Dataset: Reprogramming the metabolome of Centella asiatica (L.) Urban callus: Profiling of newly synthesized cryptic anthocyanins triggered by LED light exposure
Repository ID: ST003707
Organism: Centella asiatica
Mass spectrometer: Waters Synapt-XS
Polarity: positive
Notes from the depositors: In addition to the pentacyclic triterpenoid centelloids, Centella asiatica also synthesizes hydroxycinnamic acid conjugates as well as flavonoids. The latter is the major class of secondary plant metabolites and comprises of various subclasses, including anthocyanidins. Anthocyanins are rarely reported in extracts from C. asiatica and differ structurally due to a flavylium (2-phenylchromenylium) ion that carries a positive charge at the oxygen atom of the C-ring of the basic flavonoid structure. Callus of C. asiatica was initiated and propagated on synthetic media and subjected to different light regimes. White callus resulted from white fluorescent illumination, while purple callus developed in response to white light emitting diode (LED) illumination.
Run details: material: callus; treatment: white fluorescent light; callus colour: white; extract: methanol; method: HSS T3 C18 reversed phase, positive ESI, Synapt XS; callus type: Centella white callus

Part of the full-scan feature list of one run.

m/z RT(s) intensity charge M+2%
837.220 569 2.6e2 - -
569.162 569 2.5e2 - -
334.201 569 2.5e2 - -
591.143 569 2.3e2 1 -
163.088 570 8.2e2 - -
714.427 570 2.5e2 - -
357.722 570 2.5e2 - -
252.191 571 3.2e2 - -
714.439 571 2.6e2 - -
421.141 571 8.3e2 1 -
287.078 571 4.1e2 - -
424.783 571 3.8e2 2 -
536.143 571 6.0e2 - -
537.161 572 3.0e2 - -
357.161 572 2.8e2 - -
200.004 574 4.2e2 - -
388.284 574 3.0e2 - -
187.139 574 2.6e2 - -
388.279 574 3.1e2 - -
551.178 574 4.8e2 1 19
289.177 574 3.6e2 - -
506.217 574 2.6e2 - -
210.151 574 3.5e2 - -
231.187 574 2.6e2 - -
639.355 575 3.0e2 1 -
289.075 575 3.9e2 - -
231.190 575 2.5e2 - -
171.164 575 2.9e2 - -
420.232 575 2.5e2 - -
354.306 575 2.4e2 - -
301.155 575 2.3e2 1 -
289.071 575 4.2e2 - -
301.163 575 3.0e2 - -
673.286 575 5.2e2 1 -
317.164 575 3.6e2 - -
326.231 576 3.6e2 - -
822.266 576 2.9e2 1 -
475.193 576 4.0e2 1 27
436.164 576 5.7e2 1 -
153.140 576 4.2e2 - -
247.186 576 3.0e2 - -
820.251 576 2.7e2 1 -
280.117 576 2.6e2 - -
673.301 576 2.4e2 - -
436.154 577 4.9e2 - -
822.252 577 3.9e2 - -
536.154 577 5.9e2 - -
224.143 577 3.9e2 - -
310.154 577 2.8e2 - -
251.089 577 6.6e2 - -
158.972 578 2.4e2 - -
607.193 578 2.6e2 2 -
537.155 578 2.4e2 - -
640.280 579 4.4e2 1 -
645.228 579 3.9e2 1 -
331.146 579 2.9e2 - -
471.191 579 6.3e2 1 -
252.190 579 4.2e2 - -
438.299 579 3.4e2 - -
494.188 579 2.8e2 1 -
224.147 579 3.2e2 - -
640.273 580 5.2e2 1 -
507.238 580 3.4e2 - -
575.222 580 4.0e2 - -
438.311 580 3.1e2 1 -
195.120 580 2.9e2 - -
738.231 580 4.6e2 - -
435.166 580 4.5e2 - -
317.150 580 3.0e2 - -
512.178 580 2.8e2 - -
299.128 580 2.8e2 - -
231.071 580 2.7e2 - -
177.068 580 2.3e2 - -
331.141 581 4.8e2 1 -
347.175 581 3.9e2 - -
679.243 581 3.5e2 1 25
265.130 581 3.4e2 - -
171.158 581 2.7e2 - -
223.114 581 5.5e2 - -
231.067 581 3.4e2 - -
317.143 581 2.6e2 - -
265.127 581 5.0e2 - -
453.174 581 4.5e2 - -
435.161 581 4.5e2 1 -
205.102 581 3.0e2 - -
465.291 581 2.7e2 3 -
291.144 581 2.4e2 - -
331.145 582 4.7e2 - -
465.283 582 2.5e2 3 -
908.270 582 5.2e2 1 -
581.190 582 4.6e2 - -
652.226 582 4.4e2 - -
243.132 583 3.6e2 - -
495.255 584 6.8e2 1 -
457.217 584 5.9e2 - -
426.175 584 5.8e2 - -
580.191 584 5.4e2 - -
646.262 584 4.0e2 - -
714.218 584 2.8e2 - -
438.307 584 2.7e2 - -
171.161 584 2.6e2 - -
723.182 585 3.1e2 - -
713.210 585 6.6e2 - -
281.173 585 2.4e2 - -
163.052 586 6.0e2 - -
423.132 586 4.1e2 - -
390.232 586 4.7e2 1 -
438.299 586 2.9e2 - -
639.397 586 3.9e2 1 -
642.290 587 8.0e2 - -
679.244 587 5.6e2 - -
577.224 587 2.7e2 - -
329.164 587 2.4e2 - -
647.252 587 5.4e2 - -
317.162 587 3.4e2 - -
547.214 587 2.4e2 - -
679.233 587 4.3e2 1 -
488.289 587 3.1e2 - -
567.181 587 4.3e2 1 -
573.165 587 3.8e2 - -
661.226 587 2.8e2 1 -
612.275 587 2.4e2 1 -
647.229 588 2.8e2 - -
488.294 588 2.7e2 - -
500.202 588 2.5e2 - -
252.192 588 7.7e2 - -
537.240 588 4.9e2 - -
163.088 588 2.6e2 - -
280.120 588 2.3e2 - -
191.008 588 2.9e2 - -
537.230 588 5.4e2 - -
824.273 588 4.6e2 - -
251.089 589 5.5e2 - -
603.179 589 3.4e2 1 -
652.223 589 2.6e2 1 -
463.175 589 2.5e2 - -
536.153 589 3.9e2 - -
567.171 590 2.9e2 - -
423.127 590 6.9e2 1 -
163.052 590 4.2e2 - -
481.206 590 7.5e2 1 -
666.284 590 4.3e2 1 20
488.277 590 3.1e2 - -
463.232 591 3.1e2 1 -
478.227 591 2.7e2 1 -
645.862 591 3.0e2 2 -
209.141 591 2.7e2 - -
483.184 591 4.6e2 1 -
536.163 591 3.5e2 - -
195.080 591 3.4e2 - -
536.155 592 4.4e2 - -
609.253 592 4.4e2 - -
195.119 592 3.0e2 - -
506.207 592 3.2e2 - -
824.298 592 4.5e2 - -
448.158 592 4.3e2 - -
347.177 592 3.0e2 - -
193.101 592 7.4e2 - -
449.155 592 2.6e2 1 -
354.313 593 3.0e2 - -
245.206 593 3.9e2 - -
249.132 593 2.4e2 - -
158.973 593 2.6e2 - -
224.146 593 3.9e2 - -
567.180 593 2.7e2 1 -
554.207 594 2.4e2 - -
477.139 594 4.6e2 1 -
727.221 594 4.6e2 1 40
405.116 594 3.4e2 - -
555.210 594 2.4e2 1 -
191.009 594 2.4e2 - -
531.189 594 2.3e2 - -
177.069 594 5.3e2 - -
480.278 594 2.8e2 1 -
448.212 594 3.3e2 1 -
565.165 595 3.0e2 - -
448.220 595 2.5e2 - -
727.233 595 5.8e2 1 32
429.219 595 3.9e2 - -
413.167 595 3.0e2 - -
453.177 595 2.7e2 - -
280.117 595 2.3e2 - -
480.283 595 2.3e2 - -
573.167 595 4.6e2 1 -
227.156 595 3.4e2 - -
494.214 595 3.2e2 - -
688.294 595 2.5e2 - -
573.174 595 3.0e2 - -
227.158 596 3.0e2 - -
659.871 596 3.7e2 2 -
383.252 596 2.8e2 2 -
688.268 596 3.4e2 - -
209.145 597 3.6e2 - -
195.081 597 2.6e2 - -
679.236 597 2.4e2 - -
259.129 597 3.4e2 - -
171.163 597 2.9e2 - -
465.139 597 2.7e2 - -
639.337 598 3.2e2 - -
433.182 599 6.2e2 - -
247.188 599 2.6e2 - -
224.147 599 3.2e2 - -
354.317 599 2.4e2 - -
467.146 599 2.3e2 - -
549.168 599 3.4e2 - -
467.130 599 3.4e2 - -
231.069 599 2.9e2 - -
637.189 600 2.8e2 1 -
290.108 600 3.1e2 - -
339.134 600 2.8e2 - -
395.103 600 2.3e2 - -
179.082 600 3.2e2 - -
354.310 600 2.8e2 - -
369.147 600 8.1e2 1 -
908.254 600 2.8e2 - -
436.257 600 2.4e2 - -
410.143 601 2.9e2 - -
197.095 601 2.6e2 - -
290.113 601 2.6e2 - -
636.191 601 6.6e2 - -
405.185 601 2.5e2 - -
373.139 601 7.8e2 - -
906.256 601 2.3e2 1 -
822.251 601 4.2e2 1 -
530.225 601 3.5e2 - -
579.183 601 2.5e2 - -
368.184 601 7.4e2 - -
603.182 601 3.9e2 1 -
908.274 601 3.5e2 1 -
531.220 601 2.5e2 - -
171.160 601 2.3e2 - -
313.179 602 5.2e2 - -
432.316 602 4.3e2 - -
437.270 602 2.4e2 - -
652.212 602 2.4e2 - -
531.179 602 3.2e2 - -
510.211 602 2.7e2 - -
411.170 602 3.8e2 - -
443.324 602 2.4e2 - -
636.199 602 3.8e2 - -
276.145 602 3.6e2 - -
440.152 602 3.2e2 - -
443.318 603 3.1e2 - -
243.131 603 6.1e2 - -
759.296 603 4.9e2 1 18
163.053 603 3.6e2 - -
639.348 603 3.5e2 1 -
282.121 603 2.3e2 - -
163.049 604 3.0e2 - -
549.164 604 3.0e2 - -
423.129 604 2.5e2 - -
252.191 604 8.2e2 1 -
536.154 604 4.3e2 - -
309.227 604 2.6e2 - -
906.242 604 2.7e2 - -
579.190 604 2.6e2 - -
193.101 604 5.9e2 - -
481.169 604 3.8e2 - -
171.165 604 2.4e2 - -
476.217 605 6.9e2 1 -
360.219 605 8.0e2 - -
177.066 605 2.4e2 - -
754.306 605 2.3e2 - -
200.004 606 4.7e2 - -
171.162 606 4.2e2 - -
533.230 606 4.9e2 - -
187.141 606 2.5e2 - -
537.171 606 2.6e2 - -
661.234 607 6.6e2 - -
346.163 607 4.0e2 1 -
517.180 607 4.0e2 1 -
247.184 607 3.2e2 - -
661.218 607 6.4e2 - -
499.164 607 6.2e2 1 12
280.117 607 3.0e2 - -
551.149 607 2.4e2 1 -
517.172 607 5.6e2 1 -
194.133 607 3.1e2 - -
499.158 608 4.0e2 - -
680.225 608 3.3e2 - -
662.220 608 2.3e2 - -
414.173 608 3.3e2 - -
755.317 608 3.0e2 - -
354.312 608 2.8e2 - -
754.302 608 7.4e2 1 19
567.319 608 3.9e2 - -
427.160 608 3.7e2 1 -
475.188 608 3.3e2 - -
723.222 608 2.8e2 - -
166.101 608 2.7e2 - -
579.183 608 2.4e2 - -
366.237 608 2.3e2 - -
553.195 609 4.7e2 1 12
605.230 609 2.7e2 1 -
505.167 609 2.3e2 - -
505.156 609 2.3e2 - -
512.229 610 2.6e2 1 -
605.250 610 2.3e2 - -
512.237 610 2.4e2 - -
249.131 610 2.9e2 - -
459.217 610 2.8e2 - -
593.187 610 2.7e2 1 -
465.137 610 3.4e2 - -
231.066 610 3.2e2 - -
280.122 610 3.0e2 - -
813.233 610 2.4e2 - -
290.109 611 3.7e2 1 -
423.257 611 3.6e2 - -
482.129 611 3.7e2 - -
465.145 611 2.8e2 - -
502.102 611 2.7e2 - -
502.117 611 2.4e2 - -
979.215 612 2.5e2 - -
738.227 612 4.1e2 - -
354.310 612 2.8e2 - -
755.334 612 2.5e2 1 -
280.114 612 2.9e2 - -
305.075 612 2.9e2 - -
343.175 612 2.7e2 - -
501.104 613 8.2e2 1 7
593.196 613 5.1e2 1 15
421.190 613 2.6e2 - -
328.249 613 6.0e2 1 -
755.302 613 5.0e2 - -
536.155 613 3.4e2 - -
421.195 613 3.0e2 - -
755.321 613 3.9e2 - -
255.190 613 2.8e2 - -
354.317 613 2.3e2 - -
373.222 614 4.9e2 - -
561.157 614 3.7e2 - -
282.117 614 2.8e2 - -
286.177 614 8.3e2 - -
617.241 614 2.3e2 1 -
738.236 614 4.7e2 1 -
738.211 614 3.4e2 - -
381.241 614 3.2e2 - -
724.188 615 5.0e2 1 -
353.206 615 2.6e2 - -
561.170 615 3.2e2 1 -
459.233 615 2.4e2 - -
508.220 615 7.0e2 1 -
459.208 615 3.1e2 - -
605.238 615 2.7e2 1 -
605.225 615 2.6e2 - -
750.234 615 2.3e2 - -
484.359 616 2.4e2 - -
187.139 616 7.3e2 - -
484.344 616 3.2e2 - -
160.124 616 3.0e2 - -
567.322 616 6.7e2 1 -
224.146 616 4.0e2 - -
765.247 616 2.8e2 1 -
170.111 616 2.6e2 - -
487.125 617 3.0e2 - -
512.234 617 2.3e2 1 -
799.220 617 7.6e2 1 -
487.116 617 2.5e2 - -
177.068 617 4.8e2 - -
472.185 617 4.5e2 - -
463.174 617 2.8e2 - -
412.209 618 2.4e2 - -
187.143 618 2.8e2 - -
279.189 618 2.5e2 - -
873.289 619 3.0e2 - -
873.262 619 2.6e2 - -
903.296 619 3.3e2 1 -
836.278 619 2.4e2 1 -
548.156 620 3.6e2 - -
171.162 620 2.7e2 - -
163.089 620 2.3e2 - -
522.242 620 4.2e2 - -
650.202 621 5.9e2 - -
355.197 621 3.4e2 - -
171.164 621 2.6e2 - -
280.136 621 2.5e2 - -
505.156 621 3.9e2 - -
500.159 621 5.3e2 - -
647.249 622 2.8e2 - -
500.170 622 3.9e2 - -
355.193 622 3.7e2 - -
687.306 622 5.1e2 1 -
476.345 622 4.4e2 - -
459.314 622 2.8e2 1 -
567.209 622 2.7e2 1 -
722.207 622 2.5e2 - -
851.318 623 2.8e2 - -
529.815 623 2.5e2 - -
326.198 623 2.3e2 - -
566.216 623 5.3e2 - -
462.172 623 3.3e2 - -
401.191 623 2.6e2 - -
605.260 623 5.5e2 - -
493.169 623 2.9e2 - -
851.335 623 2.7e2 1 -
481.204 623 2.5e2 - -
605.271 623 5.4e2 1 -
503.232 624 8.2e2 1 16
489.272 624 3.8e2 1 -
481.214 624 2.9e2 - -
